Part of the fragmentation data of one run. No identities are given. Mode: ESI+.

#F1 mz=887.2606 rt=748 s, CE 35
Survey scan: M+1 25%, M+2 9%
+++ [> 25 %]: 527.1260

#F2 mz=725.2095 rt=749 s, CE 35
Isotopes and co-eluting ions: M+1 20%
+++ [> 25 %]: 381.0275 / 382.9667 / 635.1276

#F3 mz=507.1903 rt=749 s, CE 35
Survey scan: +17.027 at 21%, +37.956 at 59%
+++ [> 25 %]: 182.9167 / 345.3388 / 389.3631 / 477.4068 | ++ [5–25 %]: 146.9946 / 489.2818

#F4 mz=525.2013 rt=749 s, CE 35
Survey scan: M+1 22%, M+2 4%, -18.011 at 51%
+++ [> 25 %]: 355.0024 / 365.2447 / 435.2268 | ++ [5–25 %]: 183.9102 / 203.2141 / 262.9565 / 273.9954 / 299.0405 / 347.2083 / 354.0071 / 363.2784 / 363.8920 / 443.1619 / 444.3817 / 467.0165 / 509.0471 | + [≤ 5 %]: 507.6762

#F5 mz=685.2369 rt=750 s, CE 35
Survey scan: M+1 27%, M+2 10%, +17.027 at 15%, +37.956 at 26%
+++ [> 25 %]: 252.0588 / 325.1024 / 342.3216 / 428.6998 / 429.3166 / 430.0052 / 486.2836 / 493.3453 / 518.8190 / 666.3964

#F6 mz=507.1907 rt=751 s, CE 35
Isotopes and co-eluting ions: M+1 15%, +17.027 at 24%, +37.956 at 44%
+++ [> 25 %]: 182.9876 | ++ [5–25 %]: 262.1899 / 305.9477 / 311.3604 / 345.0886

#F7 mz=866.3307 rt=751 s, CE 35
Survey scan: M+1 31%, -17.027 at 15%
+++ [> 25 %]: 705.2556 | ++ [5–25 %]: 543.3793 | + [≤ 5 %]: 694.0597 / 747.0376 / 807.0782

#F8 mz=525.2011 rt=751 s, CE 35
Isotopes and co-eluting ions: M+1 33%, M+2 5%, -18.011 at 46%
+++ [> 25 %]: 355.1876 / 365.2213 / 435.1464 / 444.4534 | ++ [5–25 %]: 274.2928 / 345.0095 / 347.3256 / 353.1506 / 354.2908 / 363.2878 / 364.2837 / 445.0615 / 509.1067 | + [≤ 5 %]: 289.0746 / 303.7443 / 435.9349 / 438.3007 / 467.0686 / 507.9525

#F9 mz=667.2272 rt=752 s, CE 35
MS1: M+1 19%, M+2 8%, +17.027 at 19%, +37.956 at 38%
+++ [> 25 %]: 323.1752 / 324.7747 / 535.2055 / 647.4185 / 648.4678 | ++ [5–25 %]: 288.8354

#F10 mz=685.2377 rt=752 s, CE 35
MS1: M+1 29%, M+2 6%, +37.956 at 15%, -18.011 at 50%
+++ [> 25 %]: 356.2556 / 429.1642 / 429.9697 / 504.0978 / 649.6385 / 666.9471

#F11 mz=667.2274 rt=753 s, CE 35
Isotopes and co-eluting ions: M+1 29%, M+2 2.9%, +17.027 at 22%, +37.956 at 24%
+++ [> 25 %]: 322.5203 / 325.4796 / 648.8610

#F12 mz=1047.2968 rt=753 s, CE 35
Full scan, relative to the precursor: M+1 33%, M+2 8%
+++ [> 25 %]: 1029.0940

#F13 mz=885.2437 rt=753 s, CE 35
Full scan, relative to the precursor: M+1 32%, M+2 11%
+++ [> 25 %]: 884.4247

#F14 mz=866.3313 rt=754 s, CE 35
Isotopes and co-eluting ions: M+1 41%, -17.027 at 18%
+++ [> 25 %]: 705.2357 | ++ [5–25 %]: 525.1429 / 543.2184 | + [≤ 5 %]: 362.9803 / 645.2343

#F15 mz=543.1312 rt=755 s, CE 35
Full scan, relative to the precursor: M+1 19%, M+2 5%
+++ [> 25 %]: 381.0831 | ++ [5–25 %]: 382.1199 | + [≤ 5 %]: 363.1536

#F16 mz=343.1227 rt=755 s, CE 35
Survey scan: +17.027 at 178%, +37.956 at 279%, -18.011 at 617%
+++ [> 25 %]: 130.1729 / 163.0709 / 271.9391 / 296.3127 / 307.0230

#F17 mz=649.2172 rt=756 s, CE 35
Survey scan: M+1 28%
+++ [> 25 %]: 325.3687 / 467.5563 / 485.7145 / 486.5856

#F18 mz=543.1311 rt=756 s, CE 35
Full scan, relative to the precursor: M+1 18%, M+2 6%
+++ [> 25 %]: 381.0506 | ++ [5–25 %]: 382.1893 | + [≤ 5 %]: 363.1508

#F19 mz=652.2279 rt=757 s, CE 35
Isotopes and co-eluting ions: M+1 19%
+++ [> 25 %]: 310.0844 / 324.8032 / 342.8312 / 489.5595 / 490.1833 | ++ [5–25 %]: 223.1712 / 270.9951 / 288.9440 / 326.7613 / 376.7996 / 469.0085 / 472.1965 | + [≤ 5 %]: 433.4075

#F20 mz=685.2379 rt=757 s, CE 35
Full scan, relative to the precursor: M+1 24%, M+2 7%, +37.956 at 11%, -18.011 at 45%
+++ [> 25 %]: 343.0214 / 525.1001 | ++ [5–25 %]: 356.2159

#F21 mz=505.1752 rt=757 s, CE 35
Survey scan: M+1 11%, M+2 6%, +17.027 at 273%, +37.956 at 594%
+++ [> 25 %]: 312.8041 / 324.8749 / 336.2566 / 343.2204 / 486.7636 | ++ [5–25 %]: 246.8773 / 254.8257 / 288.7078 / 429.5253 / 468.7607 / 477.6824 / 487.4073

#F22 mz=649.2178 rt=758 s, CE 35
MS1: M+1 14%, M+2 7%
+++ [> 25 %]: 252.5569 / 325.0334

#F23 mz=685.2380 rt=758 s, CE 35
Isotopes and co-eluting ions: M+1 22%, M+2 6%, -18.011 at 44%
+++ [> 25 %]: 343.9665

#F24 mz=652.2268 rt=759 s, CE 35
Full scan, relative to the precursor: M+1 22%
+++ [> 25 %]: 289.0207 / 324.9556 / 489.2132 / 489.9620 | ++ [5–25 %]: 297.1567 / 310.0470 / 324.1447 / 556.2245 / 634.0471 | + [≤ 5 %]: 212.8495 / 258.7690 / 326.7368 / 471.9829

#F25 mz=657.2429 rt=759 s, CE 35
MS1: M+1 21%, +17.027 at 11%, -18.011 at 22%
+++ [> 25 %]: 374.6430 / 495.0940 / 537.1473 | ++ [5–25 %]: 418.4335

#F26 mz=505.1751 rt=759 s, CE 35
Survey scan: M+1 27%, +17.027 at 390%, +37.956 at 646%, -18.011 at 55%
+++ [> 25 %]: 324.8482 / 466.1976 / 475.2194 / 482.0701 / 487.1395

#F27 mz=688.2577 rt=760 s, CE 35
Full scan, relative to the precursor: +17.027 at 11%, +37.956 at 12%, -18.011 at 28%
+++ [> 25 %]: 516.2758 | ++ [5–25 %]: 354.1481 / 355.1284 / 434.9414 / 436.3342 / 517.3233 / 526.0493 / 607.2237 | + [≤ 5 %]: 424.7845 / 588.6030

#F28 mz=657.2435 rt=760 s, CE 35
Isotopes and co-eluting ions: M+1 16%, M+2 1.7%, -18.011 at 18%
+++ [> 25 %]: 314.9594 / 494.9691 / 639.2634 | ++ [5–25 %]: 297.2050

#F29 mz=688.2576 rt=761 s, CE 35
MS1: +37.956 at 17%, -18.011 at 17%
+++ [> 25 %]: 354.3349 / 435.3442 / 516.2211 | ++ [5–25 %]: 355.1418 / 365.0314 / 525.3680 / 596.2164 | + [≤ 5 %]: 345.0712 / 347.0965 / 527.3608

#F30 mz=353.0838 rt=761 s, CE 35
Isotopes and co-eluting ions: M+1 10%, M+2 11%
+++ [> 25 %]: 166.8177 / 173.0776 / 260.9218 / 266.0229 / 277.1384 / 282.2833 / 282.9352 / 308.0389 / 317.0784 / 334.1765 / 335.0717

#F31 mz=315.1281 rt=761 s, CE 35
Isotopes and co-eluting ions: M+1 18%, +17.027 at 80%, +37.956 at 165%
+++ [> 25 %]: 271.1276 / 273.1699 / 287.2839 / 297.1649 | ++ [5–25 %]: 134.9169 / 153.0628 / 158.8805 / 163.0032 / 177.0661 / 183.2252 / 189.1375 / 213.0831 / 254.2865 / 270.1369 / 274.2070 / 297.8355 / 298.9189 / 300.2268 / 306.7303

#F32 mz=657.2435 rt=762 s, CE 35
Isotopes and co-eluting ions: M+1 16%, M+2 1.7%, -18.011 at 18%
+++ [> 25 %]: 314.9724 / 344.7970 / 497.0992 / 529.9772 / 543.3639 | ++ [5–25 %]: 397.0746

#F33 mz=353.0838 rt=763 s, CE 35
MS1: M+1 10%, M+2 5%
+++ [> 25 %]: 237.0249 / 261.2210 / 292.3615 / 306.9329 / 307.9712 / 335.1040 | ++ [5–25 %]: 168.9852 / 220.0056 / 272.1780 / 308.6956 / 325.0905 / 336.3867

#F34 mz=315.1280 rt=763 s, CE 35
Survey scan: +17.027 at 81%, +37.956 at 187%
+++ [> 25 %]: 296.9819 | ++ [5–25 %]: 146.8610 / 152.1467 / 164.9977 / 183.1669 / 189.0319 / 210.1323 / 255.2813 / 287.2543 / 296.3184 / 299.0553 / 300.0536 | + [≤ 5 %]: 151.1420 / 178.0708 / 201.1200 / 214.9561 / 217.0016 / 268.3026 / 271.0502 / 272.2912

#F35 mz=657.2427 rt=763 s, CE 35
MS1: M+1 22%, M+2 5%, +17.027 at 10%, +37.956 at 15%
+++ [> 25 %]: 315.0588 | ++ [5–25 %]: 297.0627 / 317.1652 / 479.2496 / 497.0037 / 523.1983 / 539.2281 / 541.2297 / 641.3793 | + [≤ 5 %]: 487.2238

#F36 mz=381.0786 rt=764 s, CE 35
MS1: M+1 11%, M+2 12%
+++ [> 25 %]: 265.0085 / 277.0792 / 290.1340 / 321.2269 / 363.3054 | ++ [5–25 %]: 130.0656 / 145.0900 / 201.0799 / 210.0371 / 217.7776 / 219.1450 / 224.9819 / 233.7636 / 300.9792 / 337.2433

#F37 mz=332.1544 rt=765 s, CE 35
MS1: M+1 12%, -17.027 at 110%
+++ [> 25 %]: 152.9870 / 169.9335 / 171.0250 / 314.0750 / 314.9708 | ++ [5–25 %]: 103.1187 / 123.1062 / 169.0245 / 177.0420 / 212.0631 / 227.2350 / 257.1867 / 260.2947 / 268.7572 / 291.2336 / 304.3413

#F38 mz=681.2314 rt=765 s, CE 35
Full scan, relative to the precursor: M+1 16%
+++ [> 25 %]: 518.5560 / 543.1684 | ++ [5–25 %]: 324.9305 / 367.2601 / 514.9741 / 524.3859 | + [≤ 5 %]: 339.1536 / 356.0408 / 383.2639 / 436.9583 / 486.4506 / 545.4273

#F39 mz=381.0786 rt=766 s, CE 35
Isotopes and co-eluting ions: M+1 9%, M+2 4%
+++ [> 25 %]: 219.1428 / 265.1010 / 277.1813 / 289.1257 / 290.2058 / 363.2951 | ++ [5–25 %]: 183.0794 / 185.9370 / 200.9170 / 204.2578 / 234.8263 / 249.2574 / 308.3619 / 317.1365 / 320.1817 / 321.0240 / 344.2939 / 345.2679 / 351.1613 / 372.7822

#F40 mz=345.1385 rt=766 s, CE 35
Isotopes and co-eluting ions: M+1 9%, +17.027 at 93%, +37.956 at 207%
+++ [> 25 %]: 182.9803 | ++ [5–25 %]: 146.9880 / 165.0319 / 327.2179 | + [≤ 5 %]: 259.2926 / 282.2024 / 286.0589 / 301.3432 / 316.1983 / 328.1143

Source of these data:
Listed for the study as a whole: Petroselinum crispum, blank sample
Mass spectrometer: LTQ-FT (Thermo Fisher Scientific)
Sample: treatment: greenhouse grown, 34S labeled; tissue: shoot; cultivar: Paramount
Study: LC-MS analysis of parsley
